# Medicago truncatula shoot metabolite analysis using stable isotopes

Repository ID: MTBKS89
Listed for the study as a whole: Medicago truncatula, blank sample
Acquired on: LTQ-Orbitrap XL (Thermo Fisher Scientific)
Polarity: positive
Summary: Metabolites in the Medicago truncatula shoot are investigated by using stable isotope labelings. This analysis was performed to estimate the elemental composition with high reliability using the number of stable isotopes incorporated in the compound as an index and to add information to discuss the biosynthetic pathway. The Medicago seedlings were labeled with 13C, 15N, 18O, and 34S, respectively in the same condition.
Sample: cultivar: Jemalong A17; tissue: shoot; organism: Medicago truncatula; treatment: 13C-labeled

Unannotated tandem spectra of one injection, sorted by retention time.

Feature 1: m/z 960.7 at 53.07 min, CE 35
681.5/100
649.6/79
941.8/72
619.4/71
899.6/61
942.5/50
691.6/43
730.9/39
829.7/33
682.5/31
663.4/28
333.0/25
636.5/24
679.4/24
812.0/23
335.5/23
798.5/22
701.7/22
765.3/21
784.6/20
925.2/19
827.8/19

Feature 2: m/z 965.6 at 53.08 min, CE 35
681.4/100
682.4/41
687.5/40
688.5/15
803.6/7
519.4/7
804.6/5

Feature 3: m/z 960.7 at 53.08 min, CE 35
681.4/100
683.5/86
943.7/77
666.5/41
843.4/31
705.4/31
630.6/29
405.2/27
897.5/25
903.7/25
667.8/24
887.5/23
902.0/21
800.9/20
917.7/19
648.1/18
900.4/17
651.9/17
689.6/17
798.7/17
619.5/16
872.9/16

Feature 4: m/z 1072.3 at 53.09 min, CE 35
496.4/100
1036.2/98
837.9/78
497.5/66
1025.9/58
1011.7/47
354.4/34
1054.8/33
1053.8/32
815.9/30
615.8/29
819.6/28
811.6/27
985.6/25
910.7/24
1072.1/24
791.2/23
772.4/23
957.6/23
785.1/22
983.4/21
666.5/18

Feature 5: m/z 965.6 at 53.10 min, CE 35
681.5/100
687.5/40
682.4/32
688.5/12
519.4/9
803.7/7
804.7/4

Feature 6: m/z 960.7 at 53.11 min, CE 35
941.8/100
682.6/46
681.6/32
943.0/31
665.5/31
914.9/30
649.7/30
681.0/29
619.7/26
803.8/19
725.3/17
693.6/17
871.6/16
519.6/15
771.6/15
683.6/14
651.5/14
635.8/13
822.2/13
885.9/13
786.3/13
787.7/13

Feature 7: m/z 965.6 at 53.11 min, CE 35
681.4/100
687.5/37
682.4/32
688.5/12
803.6/8
519.5/6

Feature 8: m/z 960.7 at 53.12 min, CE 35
944.0/100
683.6/96
649.4/87
681.8/86
651.5/71
903.5/69
741.8/59
682.5/46
901.6/46
733.7/45
886.7/43
731.4/41
915.7/41
544.5/39
627.5/39
788.9/38
803.8/37
668.4/34
516.5/34
681.1/30
674.5/30
699.7/29

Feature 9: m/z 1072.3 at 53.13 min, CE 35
815.9/100
496.6/100
1054.8/89
497.8/63
420.4/60
1014.0/54
819.8/48
986.5/48
987.8/47
1027.7/41
857.4/39
983.4/38
537.1/37
839.3/36
445.3/35
791.8/32
429.0/31
479.2/31
701.6/31
1036.2/30
1024.1/30
835.9/26

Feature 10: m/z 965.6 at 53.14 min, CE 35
681.4/100
687.5/38
682.4/31
688.5/14
803.6/8
519.4/7
683.6/4

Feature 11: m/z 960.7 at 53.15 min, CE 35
681.5/100
941.9/46
682.6/43
886.2/34
651.5/27
649.5/21
405.0/20
335.4/20
787.8/19
403.8/17
938.8/15
945.3/15
655.0/15
828.2/15
618.9/14
759.7/14
900.9/14
781.7/14
785.5/13
601.3/12
694.8/12
942.9/11

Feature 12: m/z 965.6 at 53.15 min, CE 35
681.4/100
682.4/45
687.5/39
688.5/19
519.4/7
803.6/6
804.6/5

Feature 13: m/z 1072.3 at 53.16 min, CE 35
497.5/100
496.5/78
1011.8/77
1053.7/74
987.6/62
1036.2/58
1036.9/54
445.0/45
841.8/44
986.9/37
744.9/36
567.2/34
503.0/33
769.9/33
723.0/32
855.8/31
912.1/30
884.3/29
789.6/27
610.5/27
374.4/27
355.1/27

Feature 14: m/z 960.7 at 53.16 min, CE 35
683.6/100
681.5/56
943.8/42
901.1/28
898.4/26
929.6/24
843.7/24
845.5/23
863.4/23
803.6/22
682.6/22
723.4/21
619.6/20
666.4/20
504.8/19
587.6/19
887.7/18
671.6/18
635.0/17
799.6/17
551.5/17
651.2/16

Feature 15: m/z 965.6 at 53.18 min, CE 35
681.5/100
687.5/40
682.5/34
688.5/12
803.6/7
519.4/7

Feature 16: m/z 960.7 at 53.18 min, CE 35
681.5/100
650.7/47
647.7/44
943.0/41
571.7/37
682.5/34
651.6/33
619.3/30
665.6/28
663.3/23
666.6/22
649.8/22
941.5/22
290.0/20
683.6/19
685.7/19
917.7/18
882.2/18
900.5/16
787.7/14
873.8/14
572.5/13

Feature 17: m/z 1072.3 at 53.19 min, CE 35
1037.6/100
799.3/80
1056.0/80
1055.1/59
711.2/58
429.0/56
987.5/53
1012.9/50
828.6/45
491.4/44
952.7/44
1040.6/38
833.7/36
557.4/35
869.8/34
844.7/34
982.7/33
522.4/32
985.0/30
1027.4/27
713.6/27
782.1/26

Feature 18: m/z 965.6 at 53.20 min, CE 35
681.5/100
687.5/38
682.5/38
688.5/15
803.6/6
519.5/6
804.6/4

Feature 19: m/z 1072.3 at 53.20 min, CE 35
496.4/100
1054.7/44
771.7/40
793.6/38
415.4/35
1013.5/35
997.7/33
1036.1/33
1072.0/28
429.1/28
955.7/27
497.5/26
551.2/25
724.5/25
764.0/23
1037.0/21
789.6/20
862.4/20
459.4/20
743.6/20
815.8/19
1028.7/19

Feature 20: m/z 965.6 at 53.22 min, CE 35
681.5/100
687.5/40
682.5/35
688.5/11
803.7/6
519.4/6

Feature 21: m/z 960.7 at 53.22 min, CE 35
681.4/100
942.6/58
682.5/57
649.5/41
683.5/38
941.6/33
619.5/28
650.4/24
666.5/17
665.5/17
652.7/16
855.5/16
651.4/15
924.8/15
720.6/14
669.7/13
423.4/13
885.8/11
833.7/11
668.7/10
600.4/10
860.9/10

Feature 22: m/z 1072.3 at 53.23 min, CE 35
497.4/100
819.3/46
496.3/38
997.6/30
1055.0/29
1011.7/29
1025.6/28
1010.1/28
615.8/27
355.1/26
1053.7/24
953.5/24
811.9/21
429.2/20
958.7/20
767.4/19
971.8/19
941.6/18
886.7/17
1036.7/17
724.7/17
541.7/17

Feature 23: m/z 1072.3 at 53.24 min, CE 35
1036.5/100
1037.3/81
498.5/74
971.8/68
878.2/64
987.4/63
748.5/60
817.8/56
1054.7/55
430.1/49
776.6/47
942.6/46
497.6/46
730.3/42
1055.9/37
790.3/35
454.0/35
906.1/34
684.6/34
682.6/33
1028.6/32
907.2/32

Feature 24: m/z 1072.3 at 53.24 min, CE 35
1038.8/100
1055.9/99
1027.8/70
801.7/63
715.2/62
1015.6/52
780.5/47
897.7/47
743.4/41
685.8/41
857.4/40
1002.9/40
875.0/39
690.5/39
735.6/39
983.5/38
619.5/38
1040.2/36
723.7/33
817.4/30
734.5/30
1001.0/29

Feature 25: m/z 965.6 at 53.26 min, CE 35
681.5/100
687.5/36
682.5/31
688.5/10
519.3/9
803.7/8

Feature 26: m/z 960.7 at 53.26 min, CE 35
681.5/100
682.4/50
942.1/46
774.9/40
683.4/30
900.6/28
918.0/23
647.7/22
651.5/22
368.5/20
665.5/19
859.8/19
914.5/19
649.5/18
798.7/17
902.8/16
906.9/15
727.5/14
491.2/14
942.9/14
650.4/13
894.8/13

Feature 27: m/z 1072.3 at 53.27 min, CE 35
1026.0/100
496.6/85
497.4/83
1027.7/79
967.8/73
939.7/73
1012.2/69
1013.9/61
1036.5/60
772.4/55
816.6/53
355.2/50
927.6/43
1053.8/43
987.8/41
600.4/41
944.2/40
722.3/39
1072.0/39
791.6/37
427.6/37
687.7/36

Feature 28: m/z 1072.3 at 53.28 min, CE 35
1037.2/100
987.6/64
920.7/43
795.6/32
767.5/32
496.4/29
497.6/28
913.3/19
1054.6/19
999.9/19
846.5/17
355.2/16
747.4/16
873.8/15
565.7/15
527.3/15
827.8/14
498.6/14
743.8/14
884.7/14
857.7/14
859.9/14

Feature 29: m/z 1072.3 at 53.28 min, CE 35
632.8/100
871.6/95
817.5/88
859.6/88
552.0/86
874.3/86
1056.1/83
967.1/78
795.4/75
623.6/64
1036.1/61
899.8/56
913.8/56
988.6/53
1028.0/51
1024.8/51
1016.0/49
485.5/47
1056.9/46
764.8/45
649.8/44
781.8/43

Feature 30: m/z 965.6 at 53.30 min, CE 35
681.5/100
687.5/38
682.5/32
688.5/12
519.4/8
803.6/7

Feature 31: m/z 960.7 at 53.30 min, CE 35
681.3/100
682.6/51
941.8/47
649.6/42
703.5/38
798.1/31
901.0/26
651.8/26
814.8/25
915.5/23
943.3/23
813.0/22
886.9/22
591.6/21
829.6/20
652.7/19
317.6/16
308.6/15
942.6/15
780.7/15
683.6/15
721.9/14

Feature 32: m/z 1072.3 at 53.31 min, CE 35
496.5/100
1036.2/82
1014.0/78
497.6/72
985.5/71
957.0/66
1054.8/57
1027.5/48
1053.7/39
765.0/37
1010.9/37
1041.8/36
355.0/35
953.7/33
923.7/31
1026.7/31
1049.7/30
950.0/29
1023.2/27
1035.1/27
958.4/26
772.3/26

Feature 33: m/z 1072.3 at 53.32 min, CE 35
1055.6/100
796.6/60
987.4/52
1029.0/52
1038.7/49
1014.0/45
771.6/35
1026.8/34
1028.0/32
797.5/30
815.5/25
533.4/25
989.7/25
999.8/23
635.1/23
780.8/23
757.6/22
988.2/21
529.5/20
985.6/19
857.8/19
370.1/18

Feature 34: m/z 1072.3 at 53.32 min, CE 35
987.5/100
795.5/79
1014.6/76
1054.8/73
1040.7/68
1013.2/60
721.8/60
775.8/54
1053.6/52
1027.6/51
793.7/43
838.4/38
496.6/36
585.6/34
329.8/30
789.6/30
864.9/29
497.4/29
745.6/29
765.2/29
757.8/29
791.2/28

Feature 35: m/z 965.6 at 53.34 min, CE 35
681.5/100
687.5/41
682.5/30
688.5/10
519.4/8
803.6/8

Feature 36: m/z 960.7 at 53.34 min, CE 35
681.4/100
682.4/54
683.6/26
942.8/24
907.2/23
651.1/21
800.2/19
899.9/18
666.8/17
729.2/17
871.3/15
703.6/14
347.2/14
900.9/14
650.0/14
941.9/13
605.4/13
543.3/12
654.6/12
915.1/12
548.8/12
651.8/12

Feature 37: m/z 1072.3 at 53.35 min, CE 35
1012.8/100
1015.1/94
497.6/76
1036.8/76
817.8/61
941.6/60
794.7/52
954.5/48
974.3/48
795.4/46
1028.6/45
475.4/41
912.0/41
808.5/41
1009.3/41
928.4/39
1056.0/37
549.5/35
939.4/35
355.2/34
1054.9/34
780.4/34

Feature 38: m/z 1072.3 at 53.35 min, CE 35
496.6/100
1055.0/92
1025.8/71
497.4/61
953.8/60
1036.7/51
809.5/50
1036.0/48
1009.7/44
1051.4/42
1011.7/40
684.1/38
979.7/36
511.7/35
983.9/34
355.1/32
1054.3/32
988.0/32
807.5/31
685.8/29
793.6/29
768.5/28

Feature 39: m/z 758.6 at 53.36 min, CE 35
739.8/100
740.7/65
699.9/65
673.1/49
600.5/45
281.1/43
679.5/41
694.3/39
477.5/36
698.3/32
674.1/30
655.6/28
741.8/28
723.5/26
628.6/22
713.5/22
640.5/22
464.5/22
670.6/22
711.7/21
491.6/21
501.3/20

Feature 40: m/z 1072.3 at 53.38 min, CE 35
355.1/100
1036.6/92
429.0/76
502.9/60
1037.6/32
445.0/29
370.9/24
576.8/23
341.1/20
430.0/20
504.0/19
1035.9/17
356.2/13
325.1/12
327.2/8
446.1/7
518.7/7
342.1/6
798.7/6
577.8/5
814.5/4

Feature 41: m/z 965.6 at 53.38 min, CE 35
681.5/100
687.5/39
803.6/10
519.5/6
682.5/5

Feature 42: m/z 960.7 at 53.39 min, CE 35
681.4/100
683.6/52
665.5/36
682.5/35
941.6/30
942.7/28
649.7/27
885.8/24
903.2/23
907.5/20
687.7/18
668.5/15
914.6/15
873.7/14
703.7/12
926.5/11
902.0/11
938.2/11
666.6/11
859.8/11
812.5/11
743.7/10

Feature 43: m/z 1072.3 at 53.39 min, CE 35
1053.7/100
1036.5/98
986.8/67
497.5/55
1025.9/54
779.8/48
619.7/41
1014.0/38
791.0/37
917.7/37
355.2/35
843.6/33
1055.1/33
998.1/32
1012.0/30
602.1/29
793.5/29
639.3/27
783.6/27
927.9/26
957.4/25
489.3/24

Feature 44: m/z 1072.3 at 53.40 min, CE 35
795.7/100
1015.5/96
1055.6/77
1038.5/75
1013.6/61
892.2/57
925.5/48
477.4/36
545.5/35
999.7/32
617.3/30
1037.8/30
932.0/27
1025.7/26
1036.8/25
423.1/24
726.6/24
844.9/24
779.4/23
684.6/23
859.7/23
864.5/22

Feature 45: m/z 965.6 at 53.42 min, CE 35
681.4/100
687.5/40
682.4/31
688.5/15
803.7/8
519.3/8
525.4/4

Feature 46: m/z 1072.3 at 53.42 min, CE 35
1013.6/100
1015.9/99
985.9/80
1038.7/79
691.2/70
795.6/69
931.6/62
1055.1/62
796.7/55
901.6/52
1011.5/46
732.5/40
522.4/40
883.7/39
601.7/38
797.6/37
643.8/37
1031.8/36
857.8/36
888.0/35
725.6/34
1037.8/32

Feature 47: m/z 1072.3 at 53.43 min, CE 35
1054.7/100
1014.8/80
987.7/67
998.8/53
429.4/49
795.4/42
1037.6/37
1012.8/37
727.3/36
952.7/35
779.5/35
817.6/31
404.2/30
708.6/30
943.3/27
815.9/27
995.5/26
983.0/26
769.5/25
793.7/25
557.2/25
953.7/23

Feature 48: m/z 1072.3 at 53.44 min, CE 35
1036.8/100
496.3/79
497.6/39
355.1/32
716.6/32
419.2/30
1053.7/28
421.3/27
969.2/26
771.4/24
1034.6/24
983.8/24
815.6/24
751.9/23
769.4/23
784.1/22
887.8/17
1011.8/17
911.6/17
1013.7/16
1072.0/16
819.4/16

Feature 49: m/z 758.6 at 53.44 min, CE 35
739.6/100
699.6/87
669.6/75
740.6/59
502.6/47
697.5/41
281.1/40
600.5/31
700.6/31
673.5/29
484.6/28
696.5/28
333.5/27
712.2/26
655.9/25
670.7/24
569.7/24
695.6/24
279.4/23
712.9/23
741.6/23
503.4/22

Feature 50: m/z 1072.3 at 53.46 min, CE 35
1036.5/100
355.2/92
429.0/74
503.0/69
341.2/27
445.0/27
371.1/20
576.6/17
325.1/15
1035.7/11
496.6/10
518.8/8
327.2/7
415.0/6
1052.7/5
798.5/5

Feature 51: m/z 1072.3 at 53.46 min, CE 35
1038.3/100
1055.6/52
795.6/29
797.1/27
943.5/22
780.1/21
1029.6/20
543.8/19
685.4/19
785.6/17
906.7/16
817.8/16
703.7/15
1037.3/15
916.0/15
925.4/15
1057.1/15
909.4/15
939.9/14
604.8/14
729.3/14
1000.6/13

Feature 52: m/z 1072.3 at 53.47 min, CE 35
1054.8/100
987.6/51
1008.4/48
965.8/48
795.5/46
942.8/44
549.5/44
727.4/41
988.5/34
760.7/33
645.6/33
1037.7/29
883.8/28
637.6/26
1055.5/26
1036.6/25
914.0/25
516.7/24
788.6/24
695.4/23
954.6/23
793.6/22

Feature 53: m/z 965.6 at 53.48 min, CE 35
681.5/100
687.5/44
803.6/10
519.4/7
682.5/7

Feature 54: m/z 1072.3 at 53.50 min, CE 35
795.6/100
1037.7/83
1015.0/82
987.6/73
861.4/70
727.6/69
882.7/69
1028.1/66
731.8/64
334.2/57
1054.6/57
1056.0/54
593.2/52
761.6/52
511.4/52
799.3/50
767.1/49
533.5/48
497.5/47
1042.9/45
503.0/42
505.7/42

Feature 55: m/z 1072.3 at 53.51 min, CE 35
1053.4/100
1036.7/59
997.8/58
496.4/57
1072.2/57
1025.5/49
781.7/46
363.3/43
1035.6/42
938.5/41
1027.5/40
1054.8/37
768.4/37
533.6/36
1033.6/35
1014.2/33
793.3/33
991.0/29
634.6/29
1012.0/28
790.8/26
897.8/26

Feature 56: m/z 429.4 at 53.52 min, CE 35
165.1/100
163.2/22
205.1/21
411.4/19
401.5/17
219.2/10
191.2/9
341.1/9
201.2/7
175.2/7
189.1/7
177.3/6
137.1/5
149.1/5
317.2/5
233.3/5
303.4/5

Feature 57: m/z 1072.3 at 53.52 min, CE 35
1055.7/100
1015.8/58
796.5/53
981.9/50
727.6/44
763.4/43
657.8/42
899.7/40
689.7/38
673.8/36
971.7/35
925.4/33
335.4/33
986.0/33
885.8/33
939.8/33
795.3/31
458.4/30
563.6/30
697.7/29
777.2/29
1056.9/28

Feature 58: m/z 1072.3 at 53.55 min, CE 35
1036.5/100
496.5/81
827.7/47
555.5/45
1054.6/36
815.5/34
519.0/33
1053.8/30
793.6/30
497.6/29
594.1/27
973.8/26
883.5/26
1029.8/22
981.5/20
1027.7/19
957.3/19
1056.2/18
1039.6/17
713.2/17
975.7/17
597.6/16

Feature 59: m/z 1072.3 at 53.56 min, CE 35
1055.9/100
1013.8/81
1057.1/77
1038.0/76
943.4/53
795.7/52
691.3/37
817.7/37
1000.5/33
797.5/33
815.1/32
973.7/32
907.1/31
561.6/29
745.8/29
911.7/28
791.6/27
865.7/25
899.9/25
883.7/24
698.8/24
925.1/23

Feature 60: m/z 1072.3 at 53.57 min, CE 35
1054.9/100
1012.9/74
987.6/67
792.2/55
528.4/46
973.0/44
730.9/40
497.6/40
1012.2/39
1011.1/38
728.8/38
795.6/36
997.0/35
464.5/35
958.4/34
950.5/32
770.1/31
1020.1/30
785.7/30
702.8/29
780.0/29
865.2/28

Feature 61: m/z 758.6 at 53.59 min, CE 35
739.7/100
281.2/71
740.7/66
502.9/51
742.1/48
697.8/40
700.7/38
653.8/36
477.4/36
672.9/32
695.3/29
673.8/28
600.8/27
699.7/23
475.6/22
670.6/21
722.5/19
483.4/19
429.1/19
597.5/18
698.7/17
657.7/15

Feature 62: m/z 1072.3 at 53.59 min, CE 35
857.5/100
1028.5/85
793.5/83
1054.8/77
997.6/71
1029.3/67
1013.9/66
355.2/63
429.1/63
496.3/62
872.1/59
1011.9/57
687.5/57
785.0/55
420.4/48
326.3/48
1036.6/46
779.4/45
969.9/42
817.5/42
868.9/41
717.0/41

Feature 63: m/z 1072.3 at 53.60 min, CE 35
988.2/100
1054.7/90
1013.7/77
872.9/74
497.8/74
966.3/67
881.9/58
1001.4/55
1014.9/53
728.8/52
725.6/52
845.2/51
761.6/49
986.7/42
741.9/40
363.2/39
999.2/39
1026.6/36
905.9/36
1030.1/36
495.3/35
511.2/35
